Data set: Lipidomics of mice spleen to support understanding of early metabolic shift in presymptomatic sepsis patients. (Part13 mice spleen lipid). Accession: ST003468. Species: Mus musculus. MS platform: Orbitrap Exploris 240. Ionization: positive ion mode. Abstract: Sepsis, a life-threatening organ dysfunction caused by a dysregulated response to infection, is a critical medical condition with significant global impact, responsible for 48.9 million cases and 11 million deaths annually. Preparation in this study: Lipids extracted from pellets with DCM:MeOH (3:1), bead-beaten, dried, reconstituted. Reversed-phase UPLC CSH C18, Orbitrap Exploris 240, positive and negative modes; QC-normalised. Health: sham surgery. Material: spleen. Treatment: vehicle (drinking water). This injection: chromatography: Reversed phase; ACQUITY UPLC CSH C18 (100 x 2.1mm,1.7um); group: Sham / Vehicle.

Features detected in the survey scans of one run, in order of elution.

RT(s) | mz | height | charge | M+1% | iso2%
895 | 1159.362 | 1.9e5 | 1 | 98 | -
895 | 964.338 | 1.1e6 | 1 | 88 | 77
896 | 828.650 | 2.3e5 | - | - | -
897 | 744.654 | 1.9e6 | 1 | 53 | -
897 | 732.617 | 1.2e6 | 1 | 45 | 15
897 | 1364.279 | 1.1e6 | 1 | 129 | -
897 | 738.550 | 1.1e6 | 1 | 45 | 25
897 | 800.716 | 5.6e5 | 1 | 59 | 23
897 | 788.678 | 5.5e5 | 1 | 57 | -
897 | 786.701 | 4.9e5 | 1 | 58 | -
897 | 753.545 | 3.9e5 | 1 | 59 | -
897 | 757.648 | 2.7e5 | - | - | -
898 | 684.614 | 1.2e6 | - | - | -
898 | 690.573 | 2.5e5 | - | - | -
899 | 1399.266 | 1.5e6 | 1 | 111 | 87
899 | 833.584 | 1.4e6 | 1 | 53 | -
899 | 1398.266 | 1.0e6 | - | - | -
899 | 1146.326 | 8.2e5 | 1 | 95 | 92
899 | 1454.329 | 4.0e5 | 1 | 130 | -
899 | 816.602 | 3.1e5 | - | - | -
899 | 1340.298 | 3.0e5 | - | - | -
899 | 794.620 | 2.7e5 | - | - | -
899 | 793.615 | 2.0e5 | - | - | -
899 | 1203.390 | 1.9e5 | 1 | 87 | -
899 | 1338.301 | 1.9e5 | 1 | 118 | -
899 | 766.692 | 1.2e6 | 1 | 53 | 14
899 | 715.585 | 1.1e6 | 1 | 51 | 13
899 | 731.560 | 6.0e5 | 1 | 47 | 15
899 | 738.659 | 5.9e5 | 1 | 36 | -
899 | 752.677 | 5.4e5 | 1 | 52 | -
899 | 1275.431 | 3.3e5 | 1 | 105 | 78
899 | 1274.430 | 2.5e5 | - | - | -
901 | 736.645 | 1.1e6 | 1 | 48 | -
901 | 741.601 | 4.8e5 | 1 | 53 | -
901 | 792.708 | 4.6e5 | 1 | 47 | 16
901 | 757.576 | 3.2e5 | 1 | 44 | -
901 | 778.693 | 2.1e5 | 1 | 72 | -
901 | 764.675 | 1.9e5 | 1 | 52 | -
902 | 685.617 | 6.7e5 | - | - | -
902 | 689.569 | 5.4e5 | - | - | -
